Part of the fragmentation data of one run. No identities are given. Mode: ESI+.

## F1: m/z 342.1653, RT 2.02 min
| m/z | rel. int. |
|---|---|
| 105.0241 | 58 |
| 114.0608 | 32 |
| 163.0733 | 257 |
| 187.1161 | 36 |
| 214.1063 | 57 |
| 262.1246 | 39 |
| 286.9805 | 56 |
| 299.0510 | 32 |
| 340.1066 | 42 |
| 342.1655 | 999 |

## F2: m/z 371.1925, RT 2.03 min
| m/z | rel. int. |
|---|---|
| 116.0594 | 37 |
| 193.1283 | 45 |
| 269.9054 | 38 |
| 299.0764 | 41 |
| 309.2845 | 43 |
| 338.9960 | 37 |
| 343.2166 | 51 |
| 346.1726 | 40 |
| 369.1674 | 45 |
| 371.1929 | 999 |

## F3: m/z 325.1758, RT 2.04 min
| m/z | rel. int. |
|---|---|
| 130.0840 | 79 |
| 188.0363 | 74 |
| 220.1050 | 82 |
| 225.1215 | 184 |
| 273.0864 | 84 |
| 285.0651 | 72 |
| 294.9139 | 66 |
| 297.0608 | 74 |
| 322.6669 | 72 |
| 325.1751 | 999 |

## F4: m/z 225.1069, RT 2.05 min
| m/z | rel. int. |
|---|---|
| 127.0244 | 60 |
| 173.0493 | 75 |
| 191.1061 | 72 |
| 207.1475 | 49 |
| 212.9818 | 47 |
| 222.0106 | 44 |
| 225.1098 | 999 |

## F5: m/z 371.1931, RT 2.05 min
| m/z | rel. int. |
|---|---|
| 125.0949 | 38 |
| 135.0086 | 40 |
| 147.0816 | 38 |
| 212.1007 | 39 |
| 216.1448 | 45 |
| 232.9117 | 32 |
| 270.1341 | 49 |
| 285.9803 | 43 |
| 294.0806 | 40 |
| 371.1904 | 999 |

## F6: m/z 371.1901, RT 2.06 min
| m/z | rel. int. |
|---|---|
| 177.0828 | 41 |
| 192.1024 | 44 |
| 197.0916 | 49 |
| 208.1309 | 41 |
| 282.1380 | 42 |
| 285.1535 | 59 |
| 347.1511 | 47 |
| 361.0195 | 54 |
| 369.2021 | 66 |
| 371.1910 | 999 |

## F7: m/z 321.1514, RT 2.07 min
| m/z | rel. int. |
|---|---|
| 125.0554 | 68 |
| 130.0795 | 68 |
| 162.9606 | 68 |
| 215.1435 | 65 |
| 249.0404 | 68 |
| 297.0999 | 90 |
| 303.1398 | 383 |
| 304.1456 | 84 |
| 319.1136 | 98 |
| 321.1509 | 999 |

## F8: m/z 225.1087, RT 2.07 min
| m/z | rel. int. |
|---|---|
| 125.1062 | 90 |
| 154.9384 | 33 |
| 165.0186 | 51 |
| 168.0658 | 65 |
| 170.9575 | 30 |
| 195.0595 | 70 |
| 207.0192 | 53 |
| 209.0933 | 32 |
| 215.0621 | 37 |
| 225.1086 | 999 |

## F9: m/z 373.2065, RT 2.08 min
| m/z | rel. int. |
|---|---|
| 123.1183 | 58 |
| 130.0787 | 41 |
| 157.0803 | 39 |
| 157.1293 | 39 |
| 200.0412 | 44 |
| 243.0449 | 39 |
| 277.7331 | 49 |
| 301.9717 | 39 |
| 371.1910 | 403 |
| 373.2061 | 999 |

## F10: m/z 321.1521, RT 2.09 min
| m/z | rel. int. |
|---|---|
| 137.0560 | 46 |
| 182.0810 | 54 |
| 215.1407 | 86 |
| 256.0014 | 62 |
| 273.1240 | 50 |
| 303.1422 | 344 |
| 304.1584 | 48 |
| 319.1457 | 80 |
| 319.2212 | 62 |
| 321.1525 | 999 |

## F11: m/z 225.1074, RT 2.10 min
| m/z | rel. int. |
|---|---|
| 139.0311 | 39 |
| 145.0340 | 50 |
| 151.0391 | 62 |
| 184.9643 | 39 |
| 192.0215 | 35 |
| 193.2293 | 33 |
| 193.9880 | 33 |
| 207.1119 | 35 |
| 225.1077 | 999 |

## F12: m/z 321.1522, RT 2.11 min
| m/z | rel. int. |
|---|---|
| 129.0502 | 76 |
| 189.0438 | 72 |
| 201.0482 | 65 |
| 201.1155 | 58 |
| 210.1119 | 63 |
| 263.0826 | 58 |
| 303.1396 | 334 |
| 304.1436 | 116 |
| 319.1302 | 125 |
| 321.1520 | 999 |

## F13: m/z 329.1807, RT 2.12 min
| m/z | rel. int. |
|---|---|
| 157.0071 | 75 |
| 210.1108 | 143 |
| 241.9874 | 110 |
| 250.1190 | 86 |
| 263.8640 | 89 |
| 264.8644 | 94 |
| 273.0631 | 83 |
| 327.1989 | 121 |
| 327.6621 | 86 |
| 329.1768 | 999 |

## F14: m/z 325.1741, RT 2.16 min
| m/z | rel. int. |
|---|---|
| 101.0587 | 31 |
| 189.1047 | 35 |
| 207.1119 | 281 |
| 208.1008 | 27 |
| 220.1155 | 29 |
| 225.1233 | 44 |
| 226.1164 | 27 |
| 308.1672 | 38 |
| 323.1492 | 61 |
| 325.1749 | 999 |

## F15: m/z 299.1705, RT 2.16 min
| m/z | rel. int. |
|---|---|
| 87.0387 | 94 |
| 121.0881 | 67 |
| 164.0788 | 106 |
| 199.0378 | 65 |
| 205.1169 | 62 |
| 220.0543 | 75 |
| 272.0572 | 54 |
| 285.1350 | 65 |
| 297.1277 | 79 |
| 299.1711 | 999 |

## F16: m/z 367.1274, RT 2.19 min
| m/z | rel. int. |
|---|---|
| 157.0567 | 81 |
| 207.0519 | 140 |
| 211.0274 | 86 |
| 251.0789 | 72 |
| 252.1297 | 89 |
| 277.0952 | 132 |
| 321.0698 | 75 |
| 321.1213 | 999 |
| 328.1142 | 94 |
| 365.1364 | 830 |

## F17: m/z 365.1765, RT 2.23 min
| m/z | rel. int. |
|---|---|
| 133.0505 | 42 |
| 153.0923 | 50 |
| 317.0469 | 57 |
| 319.2027 | 44 |
| 323.8479 | 61 |
| 347.1636 | 155 |
| 355.1352 | 48 |
| 363.1576 | 136 |
| 363.1977 | 44 |
| 365.1777 | 999 |

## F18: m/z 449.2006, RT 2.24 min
| m/z | rel. int. |
|---|---|
| 103.0423 | 58 |
| 154.0871 | 73 |
| 248.0606 | 71 |
| 250.9944 | 62 |
| 326.1786 | 66 |
| 408.0386 | 77 |
| 433.2236 | 73 |
| 446.2232 | 84 |
| 447.1755 | 129 |
| 449.1995 | 999 |

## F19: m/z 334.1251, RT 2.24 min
| m/z | rel. int. |
|---|---|
| 105.0397 | 145 |
| 120.0789 | 128 |
| 132.9785 | 136 |
| 149.0562 | 999 |
| 150.0581 | 128 |
| 162.1307 | 149 |
| 163.1115 | 157 |
| 167.0755 | 115 |
| 181.0481 | 170 |
| 314.1118 | 179 |

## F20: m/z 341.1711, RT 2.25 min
| m/z | rel. int. |
|---|---|
| 149.0557 | 106 |
| 163.0743 | 182 |
| 164.0702 | 144 |
| 179.1183 | 138 |
| 221.1382 | 113 |
| 325.1714 | 141 |
| 339.1062 | 232 |
| 339.1384 | 128 |
| 339.1772 | 110 |
| 341.1705 | 999 |

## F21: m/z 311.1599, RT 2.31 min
| m/z | rel. int. |
|---|---|
| 118.0839 | 56 |
| 191.1210 | 51 |
| 203.0630 | 38 |
| 209.1249 | 77 |
| 274.0968 | 44 |
| 280.1160 | 51 |
| 293.1498 | 72 |
| 309.1078 | 45 |
| 309.1784 | 650 |
| 311.1599 | 999 |

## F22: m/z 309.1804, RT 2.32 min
| m/z | rel. int. |
|---|---|
| 87.0433 | 26 |
| 120.0103 | 20 |
| 149.0129 | 17 |
| 194.1169 | 25 |
| 209.1278 | 135 |
| 232.0525 | 18 |
| 250.0329 | 17 |
| 269.1176 | 18 |
| 298.1382 | 18 |
| 309.1795 | 999 |

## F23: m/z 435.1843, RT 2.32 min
| m/z | rel. int. |
|---|---|
| 202.0868 | 127 |
| 222.0720 | 64 |
| 267.1262 | 74 |
| 333.1397 | 113 |
| 349.2303 | 81 |
| 361.1381 | 127 |
| 419.1170 | 74 |
| 433.0314 | 76 |
| 433.1795 | 166 |
| 435.1812 | 999 |

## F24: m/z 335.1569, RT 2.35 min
| m/z | rel. int. |
|---|---|
| 86.0229 | 121 |
| 107.0436 | 147 |
| 200.1210 | 128 |
| 228.0780 | 215 |
| 235.1083 | 158 |
| 261.1244 | 158 |
| 263.1385 | 128 |
| 297.1319 | 113 |
| 317.1534 | 132 |
| 335.1562 | 999 |

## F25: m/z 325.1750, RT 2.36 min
| m/z | rel. int. |
|---|---|
| 126.0872 | 42 |
| 130.0830 | 100 |
| 140.0673 | 56 |
| 155.0791 | 38 |
| 158.1167 | 53 |
| 196.0948 | 46 |
| 225.1232 | 90 |
| 277.0180 | 33 |
| 307.1666 | 72 |
| 325.1740 | 999 |

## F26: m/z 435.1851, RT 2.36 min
| m/z | rel. int. |
|---|---|
| 165.0750 | 69 |
| 239.0180 | 71 |
| 257.0527 | 76 |
| 267.1450 | 67 |
| 342.1435 | 110 |
| 388.1851 | 69 |
| 418.1406 | 71 |
| 432.2092 | 80 |
| 433.2047 | 686 |
| 435.1884 | 999 |

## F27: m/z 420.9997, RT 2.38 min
| m/z | rel. int. |
|---|---|
| 221.0196 | 137 |
| 238.9831 | 232 |
| 240.9797 | 172 |
| 249.0865 | 90 |
| 249.1547 | 76 |
| 390.2181 | 81 |
| 395.0004 | 90 |
| 419.0010 | 719 |
| 419.2296 | 109 |
| 421.0011 | 999 |

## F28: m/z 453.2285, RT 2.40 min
| m/z | rel. int. |
|---|---|
| 114.0991 | 72 |
| 231.1172 | 70 |
| 240.1347 | 65 |
| 296.0680 | 92 |
| 298.1452 | 68 |
| 300.0264 | 70 |
| 409.1722 | 209 |
| 435.2237 | 126 |
| 436.2225 | 74 |
| 453.2301 | 999 |

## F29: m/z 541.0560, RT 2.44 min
| m/z | rel. int. |
|---|---|
| 156.0081 | 300 |
| 267.1542 | 41 |
| 268.1586 | 48 |
| 271.0308 | 999 |
| 272.0317 | 110 |
| 273.0243 | 109 |

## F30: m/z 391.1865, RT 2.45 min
| m/z | rel. int. |
|---|---|
| 84.0738 | 30 |
| 180.1004 | 22 |
| 197.0586 | 25 |
| 209.0873 | 21 |
| 248.1124 | 31 |
| 273.1211 | 103 |
| 274.1237 | 23 |
| 291.1292 | 64 |
| 389.1773 | 22 |
| 391.1860 | 999 |

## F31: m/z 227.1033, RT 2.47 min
| m/z | rel. int. |
|---|---|
| 105.0294 | 60 |
| 125.0921 | 53 |
| 162.1013 | 60 |
| 163.9383 | 58 |
| 165.0930 | 49 |
| 181.0684 | 51 |
| 198.0116 | 49 |
| 205.0943 | 72 |
| 209.1565 | 49 |
| 227.1035 | 999 |

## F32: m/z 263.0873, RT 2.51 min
| m/z | rel. int. |
|---|---|
| 87.0407 | 84 |
| 160.0727 | 87 |
| 203.0627 | 79 |
| 205.0854 | 84 |
| 219.1064 | 100 |
| 226.0852 | 87 |
| 246.1242 | 118 |
| 247.1506 | 79 |
| 261.1074 | 79 |
| 263.0875 | 999 |

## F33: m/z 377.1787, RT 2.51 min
| m/z | rel. int. |
|---|---|
| 125.0299 | 92 |
| 206.0981 | 75 |
| 233.1661 | 70 |
| 321.9969 | 92 |
| 334.2585 | 75 |
| 337.1459 | 79 |
| 347.0975 | 111 |
| 375.1773 | 79 |
| 375.2008 | 107 |
| 377.1771 | 999 |

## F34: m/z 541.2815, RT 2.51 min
| m/z | rel. int. |
|---|---|
| 249.1089 | 84 |
| 337.1001 | 71 |
| 456.4051 | 73 |
| 473.9171 | 93 |
| 497.2166 | 125 |
| 523.2801 | 125 |
| 524.2987 | 76 |
| 539.1899 | 69 |
| 539.2573 | 133 |
| 541.2797 | 999 |

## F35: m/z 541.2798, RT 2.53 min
| m/z | rel. int. |
|---|---|
| 337.1111 | 148 |
| 367.1531 | 107 |
| 443.1209 | 102 |
| 475.1888 | 128 |
| 497.2505 | 139 |
| 522.7610 | 136 |
| 523.2883 | 148 |
| 538.2742 | 139 |
| 539.2807 | 102 |
| 541.2850 | 999 |

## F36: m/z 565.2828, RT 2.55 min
| m/z | rel. int. |
|---|---|
| 184.0408 | 12 |
| 249.0706 | 32 |
| 265.0936 | 9 |
| 337.1044 | 192 |
| 338.1126 | 43 |
| 365.1465 | 10 |
| 388.1410 | 11 |
| 563.1055 | 11 |
| 563.1408 | 17 |
| 565.2830 | 999 |

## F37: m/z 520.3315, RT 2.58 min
| m/z | rel. int. |
|---|---|
| 89.0520 | 164 |
| 133.0823 | 210 |
| 177.1135 | 182 |
| 337.1072 | 271 |
| 359.1776 | 119 |
| 467.1954 | 134 |
| 503.3089 | 999 |
| 504.3028 | 266 |
| 505.3134 | 106 |
| 520.3367 | 642 |

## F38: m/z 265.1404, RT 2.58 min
| m/z | rel. int. |
|---|---|
| 105.0286 | 126 |
| 106.0392 | 66 |
| 154.9294 | 80 |
| 200.1000 | 75 |
| 204.0990 | 66 |
| 207.0972 | 715 |
| 214.0357 | 89 |
| 233.1163 | 72 |
| 249.0409 | 69 |
| 265.1381 | 999 |

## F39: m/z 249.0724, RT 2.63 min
| m/z | rel. int. |
|---|---|
| 128.0594 | 100 |
| 158.0695 | 93 |
| 159.0837 | 93 |
| 163.0255 | 93 |
| 173.0580 | 103 |
| 187.0762 | 83 |
| 218.0909 | 124 |
| 231.0980 | 110 |
| 236.0927 | 121 |
| 249.0748 | 999 |

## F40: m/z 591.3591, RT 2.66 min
| m/z | rel. int. |
|---|---|
| 89.0546 | 761 |
| 133.0821 | 999 |
| 134.0872 | 105 |
| 177.1057 | 259 |
| 178.1182 | 144 |
| 221.1390 | 209 |
| 337.1033 | 460 |
| 353.2182 | 146 |
| 365.1304 | 105 |
| 591.3630 | 761 |

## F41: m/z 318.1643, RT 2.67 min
| m/z | rel. int. |
|---|---|
| 107.0459 | 94 |
| 149.0582 | 152 |
| 150.0610 | 171 |
| 155.1093 | 75 |
| 202.1162 | 92 |
| 243.0836 | 73 |
| 265.1671 | 92 |
| 275.1510 | 73 |
| 301.1014 | 99 |
| 318.1628 | 999 |

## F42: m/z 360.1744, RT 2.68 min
| m/z | rel. int. |
|---|---|
| 231.0993 | 23 |
| 232.0378 | 27 |
| 277.0985 | 25 |
| 316.1209 | 53 |
| 329.1149 | 47 |
| 337.2368 | 23 |
| 338.1251 | 23 |
| 357.1726 | 54 |
| 358.1674 | 40 |
| 360.1747 | 999 |

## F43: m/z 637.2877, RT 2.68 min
| m/z | rel. int. |
|---|---|
| 133.0849 | 257 |
| 337.1078 | 155 |
| 452.2184 | 999 |
| 453.2312 | 181 |
| 478.2029 | 165 |
| 479.1974 | 178 |
| 593.2908 | 247 |
| 619.2695 | 312 |
| 620.2834 | 158 |
| 637.2833 | 515 |

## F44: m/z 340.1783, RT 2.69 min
| m/z | rel. int. |
|---|---|
| 99.0473 | 20 |
| 156.0079 | 28 |
| 183.1398 | 18 |
| 186.9898 | 18 |
| 214.0934 | 18 |
| 240.2056 | 25 |
| 307.1729 | 18 |
| 338.1098 | 153 |
| 338.1647 | 43 |
| 340.1776 | 999 |

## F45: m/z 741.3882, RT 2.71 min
| m/z | rel. int. |
|---|---|
| 467.8054 | 9 |
| 477.0535 | 8 |
| 622.5366 | 7 |
| 641.1292 | 7 |
| 649.2590 | 8 |
| 679.2123 | 9 |
| 731.8443 | 7 |
| 734.4296 | 8 |
| 738.4339 | 12 |
| 741.3871 | 999 |

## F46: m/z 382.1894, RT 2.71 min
| m/z | rel. int. |
|---|---|
| 144.0760 | 15 |
| 236.0020 | 23 |
| 252.1228 | 27 |
| 255.1530 | 13 |
| 303.1517 | 20 |
| 347.1883 | 23 |
| 379.6852 | 37 |
| 380.1924 | 28 |
| 380.2570 | 21 |
| 382.1869 | 999 |

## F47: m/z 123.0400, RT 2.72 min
| m/z | rel. int. |
|---|---|
| 79.0498 | 329 |
| 80.0506 | 44 |
| 99.9441 | 40 |
| 105.0310 | 149 |
| 113.9580 | 35 |
| 123.0402 | 999 |

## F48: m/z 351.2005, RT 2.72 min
| m/z | rel. int. |
|---|---|
| 89.0541 | 777 |
| 90.0596 | 342 |
| 126.0909 | 287 |
| 133.0840 | 939 |
| 144.0748 | 837 |
| 166.0874 | 999 |
| 177.1138 | 504 |
| 188.1010 | 287 |
| 210.1158 | 328 |
| 249.1597 | 190 |

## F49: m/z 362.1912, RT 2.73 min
| m/z | rel. int. |
|---|---|
| 89.0562 | 53 |
| 111.0414 | 11 |
| 133.0832 | 16 |
| 134.0848 | 26 |
| 177.1056 | 16 |
| 178.0865 | 12 |
| 359.6903 | 33 |
| 360.1895 | 37 |
| 360.6786 | 14 |
| 362.1898 | 999 |

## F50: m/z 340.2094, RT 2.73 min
| m/z | rel. int. |
|---|---|
| 80.0497 | 128 |
| 89.0546 | 778 |
| 102.0648 | 414 |
| 105.0279 | 112 |
| 124.0773 | 351 |
| 133.0828 | 808 |
| 155.0958 | 274 |
| 163.0697 | 118 |
| 177.1094 | 406 |
| 338.1098 | 999 |

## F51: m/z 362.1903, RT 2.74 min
| m/z | rel. int. |
|---|---|
| 126.0467 | 20 |
| 133.0804 | 24 |
| 155.1006 | 35 |
| 188.1007 | 25 |
| 203.0705 | 24 |
| 216.1456 | 20 |
| 232.2042 | 20 |
| 360.1408 | 42 |
| 360.1862 | 30 |
| 362.1908 | 999 |

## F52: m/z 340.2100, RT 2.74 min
| m/z | rel. int. |
|---|---|
| 89.0554 | 398 |
| 111.0679 | 161 |
| 133.0833 | 771 |
| 140.1031 | 135 |
| 155.0957 | 222 |
| 163.0724 | 250 |
| 164.1066 | 129 |
| 177.1108 | 296 |
| 338.1049 | 999 |
| 338.1928 | 132 |

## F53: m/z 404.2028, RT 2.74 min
| m/z | rel. int. |
|---|---|
| 89.0544 | 24 |
| 133.0854 | 15 |
| 252.1346 | 19 |
| 296.1356 | 12 |
| 341.1180 | 10 |
| 357.6910 | 10 |
| 393.2249 | 10 |
| 401.6932 | 47 |
| 402.1965 | 33 |
| 404.2019 | 999 |

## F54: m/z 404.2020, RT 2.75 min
| m/z | rel. int. |
|---|---|
| 133.0834 | 45 |
| 165.0748 | 16 |
| 206.1087 | 12 |
| 261.1333 | 15 |
| 274.1354 | 30 |
| 279.1353 | 16 |
| 401.6620 | 15 |
| 401.6954 | 60 |
| 402.1968 | 34 |
| 404.2013 | 999 |

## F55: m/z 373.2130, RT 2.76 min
| m/z | rel. int. |
|---|---|
| 89.0541 | 968 |
| 133.0832 | 999 |
| 144.0743 | 832 |
| 166.0864 | 443 |
| 177.1066 | 254 |
| 188.1021 | 695 |
| 210.1141 | 310 |
| 221.1304 | 159 |
| 232.1222 | 120 |
| 276.1519 | 110 |

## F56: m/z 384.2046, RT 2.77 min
| m/z | rel. int. |
|---|---|
| 89.0549 | 31 |
| 133.0809 | 21 |
| 166.0908 | 13 |
| 177.1125 | 16 |
| 180.1018 | 17 |
| 210.1155 | 13 |
| 233.0758 | 12 |
| 381.7007 | 29 |
| 382.1969 | 52 |
| 384.2029 | 999 |

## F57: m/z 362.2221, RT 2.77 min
| m/z | rel. int. |
|---|---|
| 86.0269 | 120 |
| 89.0557 | 999 |
| 106.0314 | 126 |
| 124.0784 | 317 |
| 133.0845 | 676 |
| 163.0736 | 229 |
| 177.1075 | 638 |
| 221.1520 | 129 |
| 301.1664 | 115 |
| 360.1700 | 159 |

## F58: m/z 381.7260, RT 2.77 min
| m/z | rel. int. |
|---|---|
| 87.0413 | 517 |
| 89.0531 | 862 |
| 133.0805 | 494 |
| 146.0887 | 425 |
| 177.1120 | 816 |
| 180.0987 | 506 |
| 188.1010 | 632 |
| 359.1846 | 999 |
| 363.1985 | 460 |
| 373.2025 | 551 |

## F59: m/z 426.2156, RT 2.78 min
| m/z | rel. int. |
|---|---|
| 89.0550 | 15 |
| 177.1122 | 36 |
| 252.1291 | 16 |
| 259.0936 | 18 |
| 398.7077 | 19 |
| 415.2194 | 21 |
| 415.7397 | 15 |
| 423.7099 | 61 |
| 424.2323 | 17 |
| 426.2139 | 999 |

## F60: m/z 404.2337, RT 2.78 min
| m/z | rel. int. |
|---|---|
| 87.0412 | 179 |
| 89.0558 | 719 |
| 133.0818 | 999 |
| 166.0876 | 583 |
| 177.1137 | 303 |
| 188.1045 | 316 |
| 232.1277 | 228 |
| 239.0927 | 218 |
| 279.1320 | 172 |
| 395.2271 | 169 |

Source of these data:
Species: Homo sapiens
Instrument: maXis
Sample: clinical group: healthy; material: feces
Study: DrugMetabolism
Repository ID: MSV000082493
